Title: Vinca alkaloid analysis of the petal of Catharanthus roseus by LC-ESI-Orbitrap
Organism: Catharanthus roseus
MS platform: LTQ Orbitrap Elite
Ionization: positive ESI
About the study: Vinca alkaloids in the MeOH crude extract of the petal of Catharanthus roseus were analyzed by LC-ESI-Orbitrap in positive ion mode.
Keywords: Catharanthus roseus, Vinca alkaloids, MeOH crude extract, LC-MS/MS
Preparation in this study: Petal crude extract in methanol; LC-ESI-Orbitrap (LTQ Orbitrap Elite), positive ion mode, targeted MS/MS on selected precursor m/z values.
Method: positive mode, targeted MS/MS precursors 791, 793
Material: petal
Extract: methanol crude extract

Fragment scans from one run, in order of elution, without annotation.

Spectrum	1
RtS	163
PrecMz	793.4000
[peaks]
m/z 380.205 intensiteit 7
m/z 523.278 intensiteit 8
m/z 524.284 intensiteit 13
m/z 528.242 intensiteit 10
m/z 529.245 intensiteit 10
m/z 561.287 intensiteit 6
m/z 621.308 intensiteit 11
m/z 631.356 intensiteit 13
m/z 650.334 intensiteit 13
m/z 672.318 intensiteit 7
m/z 732.382 intensiteit 9
m/z 733.387 intensiteit 100
m/z 761.382 intensiteit 27
m/z 775.397 intensiteit 10

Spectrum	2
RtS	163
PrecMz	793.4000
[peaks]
m/z 380.205 intensiteit 12
m/z 488.281 intensiteit 11
m/z 497.256 intensiteit 11
m/z 524.283 intensiteit 14
m/z 528.242 intensiteit 21
m/z 529.245 intensiteit 21
m/z 561.286 intensiteit 13
m/z 620.305 intensiteit 13
m/z 621.307 intensiteit 25
m/z 631.357 intensiteit 12
m/z 649.332 intensiteit 12
m/z 650.335 intensiteit 25
m/z 733.387 intensiteit 100
m/z 761.382 intensiteit 32

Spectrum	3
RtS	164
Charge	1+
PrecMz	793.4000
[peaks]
m/z 336.179 intensiteit 11
m/z 379.202 intensiteit 11
m/z 380.206 intensiteit 14
m/z 496.254 intensiteit 10
m/z 524.284 intensiteit 14
m/z 528.243 intensiteit 21
m/z 529.246 intensiteit 21
m/z 561.287 intensiteit 11
m/z 620.306 intensiteit 14
m/z 621.309 intensiteit 24
m/z 631.357 intensiteit 11
m/z 650.335 intensiteit 26
m/z 733.389 intensiteit 100
m/z 761.383 intensiteit 33

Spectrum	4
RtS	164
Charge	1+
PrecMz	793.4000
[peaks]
m/z 336.180 intensiteit 11
m/z 337.189 intensiteit 10
m/z 380.206 intensiteit 14
m/z 524.286 intensiteit 15
m/z 528.243 intensiteit 20
m/z 529.246 intensiteit 17
m/z 561.289 intensiteit 12
m/z 620.306 intensiteit 13
m/z 621.308 intensiteit 23
m/z 631.357 intensiteit 12
m/z 649.333 intensiteit 10
m/z 650.336 intensiteit 25
m/z 733.388 intensiteit 100
m/z 761.381 intensiteit 43

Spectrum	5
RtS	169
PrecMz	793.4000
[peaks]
m/z 353.186 intensiteit 16
m/z 584.276 intensiteit 11
m/z 586.292 intensiteit 10
m/z 598.292 intensiteit 19
m/z 651.391 intensiteit 6
m/z 664.301 intensiteit 5
m/z 682.315 intensiteit 7
m/z 701.371 intensiteit 4
m/z 715.387 intensiteit 5
m/z 719.381 intensiteit 14
m/z 733.397 intensiteit 100
m/z 761.385 intensiteit 17
m/z 775.405 intensiteit 6
m/z 776.382 intensiteit 6

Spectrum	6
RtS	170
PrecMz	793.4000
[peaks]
m/z 305.165 intensiteit 15
m/z 337.190 intensiteit 22
m/z 353.187 intensiteit 10
m/z 457.235 intensiteit 6
m/z 469.232 intensiteit 14
m/z 567.268 intensiteit 6
m/z 584.275 intensiteit 43
m/z 586.284 intensiteit 8
m/z 598.292 intensiteit 72
m/z 664.294 intensiteit 7
m/z 719.380 intensiteit 11
m/z 733.396 intensiteit 100
m/z 761.393 intensiteit 16
m/z 775.399 intensiteit 9

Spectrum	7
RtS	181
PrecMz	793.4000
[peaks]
m/z 300.162 intensiteit 15
m/z 305.165 intensiteit 39
m/z 337.191 intensiteit 59
m/z 522.277 intensiteit 10
m/z 524.293 intensiteit 34
m/z 563.312 intensiteit 26
m/z 567.273 intensiteit 34
m/z 584.276 intensiteit 100
m/z 598.292 intensiteit 95
m/z 631.364 intensiteit 18
m/z 715.385 intensiteit 9
m/z 733.396 intensiteit 91
m/z 761.392 intensiteit 17
m/z 775.407 intensiteit 12

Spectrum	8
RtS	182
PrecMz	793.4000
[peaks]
m/z 300.162 intensiteit 15
m/z 305.165 intensiteit 40
m/z 337.191 intensiteit 60
m/z 522.276 intensiteit 12
m/z 524.292 intensiteit 39
m/z 563.312 intensiteit 30
m/z 567.273 intensiteit 30
m/z 584.276 intensiteit 95
m/z 598.291 intensiteit 96
m/z 631.365 intensiteit 22
m/z 715.384 intensiteit 10
m/z 733.396 intensiteit 100
m/z 761.393 intensiteit 16
m/z 775.407 intensiteit 15

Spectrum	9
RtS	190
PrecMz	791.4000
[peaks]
m/z 276.950 intensiteit 2
m/z 335.175 intensiteit 3
m/z 446.501 intensiteit 2
m/z 469.233 intensiteit 47
m/z 527.234 intensiteit 3
m/z 606.554 intensiteit 2
m/z 619.298 intensiteit 3
m/z 638.282 intensiteit 3
m/z 641.206 intensiteit 2
m/z 670.312 intensiteit 100
m/z 731.373 intensiteit 10
m/z 731.740 intensiteit 2
m/z 759.374 intensiteit 13
m/z 782.359 intensiteit 2

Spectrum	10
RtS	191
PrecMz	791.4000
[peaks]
m/z 469.233 intensiteit 51
m/z 507.259 intensiteit 2
m/z 527.241 intensiteit 3
m/z 606.550 intensiteit 2
m/z 619.301 intensiteit 4
m/z 629.353 intensiteit 2
m/z 648.324 intensiteit 4
m/z 670.313 intensiteit 100
m/z 688.166 intensiteit 2
m/z 712.712 intensiteit 2
m/z 731.375 intensiteit 8
m/z 748.485 intensiteit 2
m/z 759.376 intensiteit 15
m/z 775.367 intensiteit 2

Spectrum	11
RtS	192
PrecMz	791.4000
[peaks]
m/z 286.228 intensiteit 2
m/z 441.335 intensiteit 3
m/z 461.202 intensiteit 4
m/z 469.233 intensiteit 46
m/z 527.241 intensiteit 4
m/z 575.338 intensiteit 2
m/z 592.565 intensiteit 3
m/z 606.555 intensiteit 3
m/z 670.312 intensiteit 100
m/z 729.769 intensiteit 2
m/z 731.384 intensiteit 9
m/z 748.493 intensiteit 3
m/z 759.370 intensiteit 13
m/z 761.375 intensiteit 3

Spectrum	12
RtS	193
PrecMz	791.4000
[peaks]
m/z 437.967 intensiteit 4
m/z 469.233 intensiteit 52
m/z 486.269 intensiteit 4
m/z 522.270 intensiteit 5
m/z 525.905 intensiteit 4
m/z 527.242 intensiteit 8
m/z 606.551 intensiteit 5
m/z 607.070 intensiteit 4
m/z 610.288 intensiteit 7
m/z 648.317 intensiteit 4
m/z 669.211 intensiteit 6
m/z 670.313 intensiteit 100
m/z 731.367 intensiteit 15
m/z 759.369 intensiteit 35

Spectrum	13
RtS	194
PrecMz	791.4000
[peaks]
m/z 465.171 intensiteit 5
m/z 469.234 intensiteit 51
m/z 484.839 intensiteit 4
m/z 527.234 intensiteit 7
m/z 559.272 intensiteit 5
m/z 606.552 intensiteit 9
m/z 669.202 intensiteit 11
m/z 670.313 intensiteit 100
m/z 693.593 intensiteit 6
m/z 731.380 intensiteit 24
m/z 747.364 intensiteit 13
m/z 759.370 intensiteit 34
m/z 773.359 intensiteit 8
m/z 774.329 intensiteit 8

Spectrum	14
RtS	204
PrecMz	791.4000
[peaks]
m/z 324.090 intensiteit 7
m/z 469.233 intensiteit 6
m/z 522.236 intensiteit 8
m/z 527.234 intensiteit 10
m/z 606.550 intensiteit 11
m/z 619.287 intensiteit 11
m/z 629.306 intensiteit 12
m/z 703.343 intensiteit 10
m/z 713.328 intensiteit 18
m/z 719.378 intensiteit 12
m/z 731.344 intensiteit 100
m/z 759.351 intensiteit 13
m/z 763.371 intensiteit 57
m/z 773.356 intensiteit 15

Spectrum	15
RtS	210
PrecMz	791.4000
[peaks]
m/z 305.128 intensiteit 4
m/z 367.310 intensiteit 4
m/z 462.209 intensiteit 3
m/z 467.212 intensiteit 8
m/z 481.227 intensiteit 6
m/z 522.240 intensiteit 14
m/z 606.549 intensiteit 10
m/z 699.310 intensiteit 10
m/z 713.320 intensiteit 6
m/z 731.345 intensiteit 100
m/z 759.348 intensiteit 12
m/z 763.364 intensiteit 8
m/z 764.373 intensiteit 18
m/z 773.355 intensiteit 17

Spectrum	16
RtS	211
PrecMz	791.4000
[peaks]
m/z 260.128 intensiteit 3
m/z 467.218 intensiteit 9
m/z 481.234 intensiteit 6
m/z 490.213 intensiteit 4
m/z 522.239 intensiteit 9
m/z 541.254 intensiteit 4
m/z 590.286 intensiteit 3
m/z 597.286 intensiteit 3
m/z 629.311 intensiteit 3
m/z 699.318 intensiteit 13
m/z 702.307 intensiteit 3
m/z 731.344 intensiteit 100
m/z 759.345 intensiteit 5
m/z 773.354 intensiteit 11

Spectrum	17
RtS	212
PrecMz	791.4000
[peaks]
m/z 467.218 intensiteit 10
m/z 481.232 intensiteit 6
m/z 490.212 intensiteit 4
m/z 522.238 intensiteit 11
m/z 541.255 intensiteit 4
m/z 597.288 intensiteit 4
m/z 629.311 intensiteit 3
m/z 671.341 intensiteit 6
m/z 699.318 intensiteit 14
m/z 703.377 intensiteit 9
m/z 713.335 intensiteit 4
m/z 731.344 intensiteit 100
m/z 759.351 intensiteit 7
m/z 773.356 intensiteit 13

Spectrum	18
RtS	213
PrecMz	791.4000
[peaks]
m/z 467.218 intensiteit 9
m/z 481.229 intensiteit 4
m/z 490.208 intensiteit 4
m/z 522.234 intensiteit 9
m/z 527.235 intensiteit 6
m/z 597.283 intensiteit 4
m/z 629.311 intensiteit 4
m/z 671.342 intensiteit 8
m/z 699.317 intensiteit 18
m/z 703.372 intensiteit 6
m/z 731.345 intensiteit 100
m/z 741.327 intensiteit 4
m/z 759.340 intensiteit 61
m/z 773.354 intensiteit 11

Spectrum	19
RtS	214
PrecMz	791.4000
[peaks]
m/z 407.194 intensiteit 3
m/z 462.217 intensiteit 4
m/z 467.218 intensiteit 12
m/z 490.213 intensiteit 6
m/z 522.238 intensiteit 11
m/z 597.287 intensiteit 5
m/z 671.337 intensiteit 4
m/z 699.319 intensiteit 20
m/z 703.371 intensiteit 3
m/z 713.332 intensiteit 6
m/z 731.345 intensiteit 100
m/z 741.337 intensiteit 5
m/z 759.340 intensiteit 90
m/z 773.354 intensiteit 12

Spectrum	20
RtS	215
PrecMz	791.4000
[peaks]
m/z 462.217 intensiteit 4
m/z 467.218 intensiteit 10
m/z 490.211 intensiteit 4
m/z 522.234 intensiteit 10
m/z 597.282 intensiteit 4
m/z 606.549 intensiteit 4
m/z 671.357 intensiteit 9
m/z 699.315 intensiteit 16
m/z 703.377 intensiteit 15
m/z 713.337 intensiteit 9
m/z 731.344 intensiteit 100
m/z 741.328 intensiteit 4
m/z 759.340 intensiteit 79
m/z 773.351 intensiteit 18

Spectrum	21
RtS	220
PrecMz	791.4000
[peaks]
m/z 409.214 intensiteit 17
m/z 467.216 intensiteit 9
m/z 469.234 intensiteit 12
m/z 522.240 intensiteit 13
m/z 569.741 intensiteit 5
m/z 579.657 intensiteit 5
m/z 606.552 intensiteit 6
m/z 657.442 intensiteit 5
m/z 671.349 intensiteit 9
m/z 699.326 intensiteit 18
m/z 703.377 intensiteit 11
m/z 731.346 intensiteit 100
m/z 759.342 intensiteit 83
m/z 773.383 intensiteit 17

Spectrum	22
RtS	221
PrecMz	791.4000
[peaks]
m/z 434.896 intensiteit 8
m/z 435.333 intensiteit 6
m/z 458.099 intensiteit 6
m/z 467.213 intensiteit 14
m/z 477.193 intensiteit 7
m/z 522.233 intensiteit 7
m/z 526.078 intensiteit 6
m/z 597.265 intensiteit 7
m/z 606.545 intensiteit 11
m/z 671.333 intensiteit 7
m/z 699.310 intensiteit 14
m/z 731.348 intensiteit 100
m/z 759.344 intensiteit 70
m/z 773.353 intensiteit 13

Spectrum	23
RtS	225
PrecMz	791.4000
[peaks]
m/z 309.863 intensiteit 3
m/z 335.138 intensiteit 4
m/z 467.215 intensiteit 6
m/z 490.206 intensiteit 7
m/z 495.251 intensiteit 4
m/z 522.235 intensiteit 12
m/z 524.292 intensiteit 7
m/z 527.244 intensiteit 4
m/z 606.551 intensiteit 8
m/z 682.833 intensiteit 4
m/z 699.313 intensiteit 7
m/z 731.345 intensiteit 100
m/z 759.373 intensiteit 15
m/z 773.349 intensiteit 13

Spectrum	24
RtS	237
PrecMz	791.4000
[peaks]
m/z 235.244 intensiteit 6
m/z 450.065 intensiteit 5
m/z 495.245 intensiteit 6
m/z 507.264 intensiteit 6
m/z 527.240 intensiteit 5
m/z 582.448 intensiteit 5
m/z 606.551 intensiteit 14
m/z 614.191 intensiteit 7
m/z 666.216 intensiteit 6
m/z 671.321 intensiteit 16
m/z 699.323 intensiteit 9
m/z 731.344 intensiteit 100
m/z 759.362 intensiteit 17
m/z 773.355 intensiteit 12

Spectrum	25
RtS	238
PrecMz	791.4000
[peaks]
m/z 335.176 intensiteit 17
m/z 364.087 intensiteit 6
m/z 409.212 intensiteit 80
m/z 417.850 intensiteit 7
m/z 470.237 intensiteit 6
m/z 506.259 intensiteit 9
m/z 522.277 intensiteit 13
m/z 606.552 intensiteit 17
m/z 611.423 intensiteit 6
m/z 624.305 intensiteit 13
m/z 668.499 intensiteit 10
m/z 684.327 intensiteit 50
m/z 731.376 intensiteit 100
m/z 773.388 intensiteit 18

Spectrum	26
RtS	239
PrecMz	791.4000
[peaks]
m/z 252.194 intensiteit 7
m/z 335.175 intensiteit 14
m/z 409.212 intensiteit 100
m/z 506.259 intensiteit 8
m/z 522.273 intensiteit 28
m/z 606.552 intensiteit 20
m/z 607.068 intensiteit 7
m/z 610.291 intensiteit 15
m/z 624.306 intensiteit 24
m/z 684.326 intensiteit 95
m/z 699.360 intensiteit 7
m/z 713.362 intensiteit 10
m/z 731.380 intensiteit 89
m/z 773.394 intensiteit 23

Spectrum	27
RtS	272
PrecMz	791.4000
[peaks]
m/z 222.183 intensiteit 6
m/z 356.143 intensiteit 5
m/z 357.987 intensiteit 6
m/z 387.319 intensiteit 5
m/z 486.487 intensiteit 6
m/z 489.887 intensiteit 6
m/z 524.275 intensiteit 10
m/z 525.274 intensiteit 10
m/z 605.555 intensiteit 9
m/z 606.554 intensiteit 100
m/z 633.547 intensiteit 7
m/z 693.584 intensiteit 20
m/z 726.712 intensiteit 8
m/z 731.376 intensiteit 8

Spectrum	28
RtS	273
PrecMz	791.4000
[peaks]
m/z 282.740 intensiteit 6
m/z 324.344 intensiteit 5
m/z 376.675 intensiteit 5
m/z 407.155 intensiteit 5
m/z 438.871 intensiteit 6
m/z 525.276 intensiteit 11
m/z 528.249 intensiteit 5
m/z 606.554 intensiteit 100
m/z 624.667 intensiteit 6
m/z 667.398 intensiteit 5
m/z 675.545 intensiteit 6
m/z 693.582 intensiteit 24

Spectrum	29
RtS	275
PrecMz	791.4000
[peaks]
m/z 306.005 intensiteit 8
m/z 451.216 intensiteit 6
m/z 467.710 intensiteit 6
m/z 525.272 intensiteit 14
m/z 589.073 intensiteit 7
m/z 605.544 intensiteit 15
m/z 606.555 intensiteit 100
m/z 642.627 intensiteit 7
m/z 688.752 intensiteit 7
m/z 693.581 intensiteit 29
m/z 710.899 intensiteit 7
m/z 714.259 intensiteit 7
m/z 716.855 intensiteit 7
m/z 759.359 intensiteit 6

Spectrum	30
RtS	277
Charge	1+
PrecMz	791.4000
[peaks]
m/z 304.235 intensiteit 5
m/z 353.096 intensiteit 5
m/z 438.454 intensiteit 5
m/z 440.993 intensiteit 5
m/z 446.943 intensiteit 5
m/z 485.354 intensiteit 5
m/z 503.818 intensiteit 5
m/z 597.406 intensiteit 5
m/z 605.548 intensiteit 15
m/z 606.552 intensiteit 100
m/z 693.588 intensiteit 23
m/z 731.381 intensiteit 9
m/z 777.333 intensiteit 6

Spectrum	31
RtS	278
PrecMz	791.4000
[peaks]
m/z 221.195 intensiteit 6
m/z 232.761 intensiteit 5
m/z 373.981 intensiteit 5
m/z 425.113 intensiteit 6
m/z 427.026 intensiteit 5
m/z 436.442 intensiteit 5
m/z 491.242 intensiteit 6
m/z 521.840 intensiteit 5
m/z 526.012 intensiteit 6
m/z 605.552 intensiteit 11
m/z 606.552 intensiteit 100
m/z 673.761 intensiteit 6
m/z 693.579 intensiteit 20
m/z 695.183 intensiteit 5

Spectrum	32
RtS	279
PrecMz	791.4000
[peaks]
m/z 274.006 intensiteit 5
m/z 303.246 intensiteit 4
m/z 309.168 intensiteit 4
m/z 312.132 intensiteit 5
m/z 368.162 intensiteit 4
m/z 536.041 intensiteit 5
m/z 538.382 intensiteit 4
m/z 557.129 intensiteit 4
m/z 605.541 intensiteit 12
m/z 606.553 intensiteit 100
m/z 693.582 intensiteit 14
m/z 696.700 intensiteit 6
m/z 759.360 intensiteit 5

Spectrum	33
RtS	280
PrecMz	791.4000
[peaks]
m/z 260.220 intensiteit 5
m/z 272.072 intensiteit 6
m/z 284.140 intensiteit 6
m/z 361.326 intensiteit 5
m/z 410.315 intensiteit 5
m/z 449.127 intensiteit 5
m/z 525.274 intensiteit 10
m/z 605.548 intensiteit 11
m/z 606.554 intensiteit 100
m/z 617.847 intensiteit 7
m/z 693.579 intensiteit 27
m/z 706.465 intensiteit 5
m/z 735.225 intensiteit 7
m/z 742.376 intensiteit 6

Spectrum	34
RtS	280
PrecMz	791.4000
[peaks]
m/z 300.823 intensiteit 4
m/z 303.035 intensiteit 3
m/z 427.169 intensiteit 4
m/z 480.057 intensiteit 4
m/z 508.144 intensiteit 5
m/z 524.288 intensiteit 4
m/z 525.282 intensiteit 4
m/z 531.429 intensiteit 4
m/z 587.091 intensiteit 4
m/z 605.543 intensiteit 15
m/z 606.554 intensiteit 100
m/z 637.801 intensiteit 4
m/z 693.580 intensiteit 14

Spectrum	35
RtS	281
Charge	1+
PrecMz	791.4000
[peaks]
m/z 256.740 intensiteit 4
m/z 283.223 intensiteit 4
m/z 286.847 intensiteit 4
m/z 378.187 intensiteit 4
m/z 384.660 intensiteit 4
m/z 424.132 intensiteit 4
m/z 432.782 intensiteit 4
m/z 525.275 intensiteit 8
m/z 574.571 intensiteit 4
m/z 605.285 intensiteit 5
m/z 605.547 intensiteit 15
m/z 606.556 intensiteit 100
m/z 693.587 intensiteit 18
m/z 771.795 intensiteit 4

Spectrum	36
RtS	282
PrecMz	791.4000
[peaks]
m/z 296.740 intensiteit 4
m/z 356.395 intensiteit 4
m/z 392.348 intensiteit 5
m/z 429.048 intensiteit 5
m/z 439.942 intensiteit 4
m/z 511.284 intensiteit 4
m/z 554.543 intensiteit 5
m/z 605.547 intensiteit 9
m/z 606.467 intensiteit 6
m/z 606.553 intensiteit 100
m/z 660.072 intensiteit 5
m/z 693.584 intensiteit 23
m/z 731.366 intensiteit 11
m/z 770.165 intensiteit 5

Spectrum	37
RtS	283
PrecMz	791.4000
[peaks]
m/z 307.761 intensiteit 3
m/z 413.814 intensiteit 3
m/z 434.130 intensiteit 4
m/z 471.446 intensiteit 3
m/z 579.282 intensiteit 4
m/z 605.547 intensiteit 11
m/z 606.554 intensiteit 100
m/z 691.665 intensiteit 4
m/z 693.582 intensiteit 12
m/z 731.367 intensiteit 4
m/z 766.574 intensiteit 3

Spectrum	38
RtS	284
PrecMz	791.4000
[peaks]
m/z 260.806 intensiteit 6
m/z 311.007 intensiteit 5
m/z 456.906 intensiteit 4
m/z 528.075 intensiteit 5
m/z 539.521 intensiteit 5
m/z 592.540 intensiteit 5
m/z 605.543 intensiteit 12
m/z 606.555 intensiteit 100
m/z 645.138 intensiteit 5
m/z 671.129 intensiteit 6
m/z 684.996 intensiteit 5
m/z 693.577 intensiteit 17
m/z 731.376 intensiteit 9

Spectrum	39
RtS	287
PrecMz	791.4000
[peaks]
m/z 229.763 intensiteit 4
m/z 264.723 intensiteit 5
m/z 283.253 intensiteit 4
m/z 301.064 intensiteit 4
m/z 304.174 intensiteit 4
m/z 330.026 intensiteit 4
m/z 387.853 intensiteit 4
m/z 497.876 intensiteit 4
m/z 515.030 intensiteit 5
m/z 605.544 intensiteit 12
m/z 606.554 intensiteit 100
m/z 693.585 intensiteit 15

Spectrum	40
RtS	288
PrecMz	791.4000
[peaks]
m/z 239.216 intensiteit 4
m/z 364.672 intensiteit 4
m/z 456.478 intensiteit 5
m/z 510.225 intensiteit 5
m/z 516.031 intensiteit 4
m/z 603.161 intensiteit 5
m/z 605.541 intensiteit 14
m/z 606.554 intensiteit 100
m/z 637.307 intensiteit 4
m/z 693.576 intensiteit 15

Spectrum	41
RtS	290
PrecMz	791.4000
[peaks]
m/z 268.219 intensiteit 5
m/z 352.888 intensiteit 5
m/z 428.220 intensiteit 5
m/z 461.537 intensiteit 5
m/z 498.131 intensiteit 6
m/z 585.264 intensiteit 6
m/z 605.540 intensiteit 6
m/z 606.554 intensiteit 100
m/z 693.585 intensiteit 17
m/z 698.806 intensiteit 6
m/z 731.369 intensiteit 11
m/z 741.397 intensiteit 5
m/z 756.417 intensiteit 5
m/z 759.375 intensiteit 5

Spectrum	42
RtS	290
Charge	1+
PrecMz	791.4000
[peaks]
m/z 237.729 intensiteit 5
m/z 259.964 intensiteit 5
m/z 268.090 intensiteit 5
m/z 449.453 intensiteit 5
m/z 464.133 intensiteit 5
m/z 471.060 intensiteit 5
m/z 525.279 intensiteit 5
m/z 527.241 intensiteit 5
m/z 547.218 intensiteit 5
m/z 547.297 intensiteit 6
m/z 605.546 intensiteit 14
m/z 606.554 intensiteit 100
m/z 693.587 intensiteit 12
m/z 728.996 intensiteit 5

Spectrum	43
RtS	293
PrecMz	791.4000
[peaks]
m/z 253.825 intensiteit 5
m/z 269.142 intensiteit 5
m/z 275.026 intensiteit 5
m/z 293.784 intensiteit 5
m/z 390.905 intensiteit 5
m/z 424.182 intensiteit 6
m/z 431.053 intensiteit 6
m/z 499.888 intensiteit 6
m/z 519.127 intensiteit 5
m/z 547.882 intensiteit 6
m/z 605.544 intensiteit 10
m/z 606.553 intensiteit 100
m/z 693.582 intensiteit 12
m/z 731.381 intensiteit 7

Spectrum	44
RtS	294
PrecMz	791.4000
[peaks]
m/z 293.935 intensiteit 6
m/z 316.220 intensiteit 7
m/z 399.759 intensiteit 6
m/z 407.747 intensiteit 8
m/z 409.767 intensiteit 6
m/z 415.409 intensiteit 7
m/z 426.507 intensiteit 6
m/z 484.250 intensiteit 6
m/z 605.540 intensiteit 15
m/z 606.553 intensiteit 100
m/z 688.904 intensiteit 12
m/z 693.575 intensiteit 18
m/z 717.203 intensiteit 7
m/z 758.776 intensiteit 8

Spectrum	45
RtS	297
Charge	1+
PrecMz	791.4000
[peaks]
m/z 223.840 intensiteit 6
m/z 265.824 intensiteit 5
m/z 485.956 intensiteit 5
m/z 605.548 intensiteit 14
m/z 606.554 intensiteit 100
m/z 629.612 intensiteit 5
m/z 693.584 intensiteit 13
m/z 768.978 intensiteit 6
m/z 779.381 intensiteit 7

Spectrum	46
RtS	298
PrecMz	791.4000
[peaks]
m/z 236.004 intensiteit 7
m/z 280.856 intensiteit 6
m/z 287.015 intensiteit 6
m/z 292.355 intensiteit 6
m/z 405.347 intensiteit 6
m/z 460.884 intensiteit 6
m/z 491.140 intensiteit 9
m/z 493.115 intensiteit 6
m/z 605.543 intensiteit 13
m/z 606.554 intensiteit 100
m/z 693.584 intensiteit 17
m/z 709.921 intensiteit 6
m/z 731.395 intensiteit 10
m/z 776.898 intensiteit 6

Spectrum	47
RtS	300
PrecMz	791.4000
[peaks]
m/z 219.050 intensiteit 7
m/z 276.936 intensiteit 5
m/z 326.826 intensiteit 5
m/z 353.296 intensiteit 5
m/z 383.792 intensiteit 6
m/z 396.843 intensiteit 5
m/z 525.276 intensiteit 7
m/z 558.997 intensiteit 6
m/z 559.601 intensiteit 7
m/z 564.711 intensiteit 5
m/z 605.543 intensiteit 12
m/z 606.555 intensiteit 100
m/z 693.584 intensiteit 16
m/z 731.375 intensiteit 11

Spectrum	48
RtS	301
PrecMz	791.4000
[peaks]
m/z 218.187 intensiteit 5
m/z 438.776 intensiteit 6
m/z 491.397 intensiteit 7
m/z 525.270 intensiteit 10
m/z 545.484 intensiteit 6
m/z 563.139 intensiteit 6
m/z 605.546 intensiteit 9
m/z 606.554 intensiteit 100
m/z 693.584 intensiteit 16
m/z 749.316 intensiteit 11
m/z 759.095 intensiteit 6
m/z 774.420 intensiteit 45

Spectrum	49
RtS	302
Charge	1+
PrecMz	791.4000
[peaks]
m/z 247.820 intensiteit 5
m/z 275.734 intensiteit 5
m/z 276.816 intensiteit 5
m/z 290.251 intensiteit 5
m/z 515.511 intensiteit 5
m/z 519.756 intensiteit 5
m/z 525.277 intensiteit 11
m/z 540.982 intensiteit 6
m/z 605.556 intensiteit 13
m/z 606.552 intensiteit 100
m/z 693.584 intensiteit 13
m/z 759.376 intensiteit 7
m/z 767.089 intensiteit 6
m/z 774.427 intensiteit 21

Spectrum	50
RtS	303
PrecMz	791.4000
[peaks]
m/z 362.390 intensiteit 6
m/z 432.938 intensiteit 5
m/z 473.758 intensiteit 5
m/z 525.275 intensiteit 6
m/z 552.716 intensiteit 7
m/z 605.542 intensiteit 13
m/z 606.554 intensiteit 100
m/z 693.578 intensiteit 13
m/z 697.173 intensiteit 6
m/z 772.984 intensiteit 6
m/z 780.729 intensiteit 6

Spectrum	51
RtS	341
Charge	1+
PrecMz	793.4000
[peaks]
m/z 291.107 intensiteit 5
m/z 305.165 intensiteit 6
m/z 337.191 intensiteit 9
m/z 379.202 intensiteit 5
m/z 522.275 intensiteit 12
m/z 524.292 intensiteit 41
m/z 563.310 intensiteit 27
m/z 631.362 intensiteit 15
m/z 661.777 intensiteit 5
m/z 733.396 intensiteit 74
m/z 736.296 intensiteit 16
m/z 737.296 intensiteit 100
m/z 761.384 intensiteit 8
m/z 775.403 intensiteit 17

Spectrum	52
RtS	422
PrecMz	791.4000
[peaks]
m/z 456.949 intensiteit 5
m/z 474.336 intensiteit 6
m/z 491.297 intensiteit 6
m/z 494.182 intensiteit 6
m/z 511.287 intensiteit 100
m/z 535.288 intensiteit 66
m/z 550.024 intensiteit 6
m/z 615.494 intensiteit 52
m/z 770.848 intensiteit 7

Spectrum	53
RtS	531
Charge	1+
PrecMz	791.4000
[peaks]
m/z 329.243 intensiteit 6
m/z 441.237 intensiteit 61
m/z 442.241 intensiteit 27
m/z 443.252 intensiteit 24
m/z 444.256 intensiteit 11
m/z 463.219 intensiteit 11
m/z 464.223 intensiteit 6
m/z 465.235 intensiteit 5
m/z 506.262 intensiteit 100
m/z 507.265 intensiteit 46
m/z 508.277 intensiteit 27
m/z 509.280 intensiteit 13
m/z 747.490 intensiteit 35
m/z 748.493 intensiteit 42
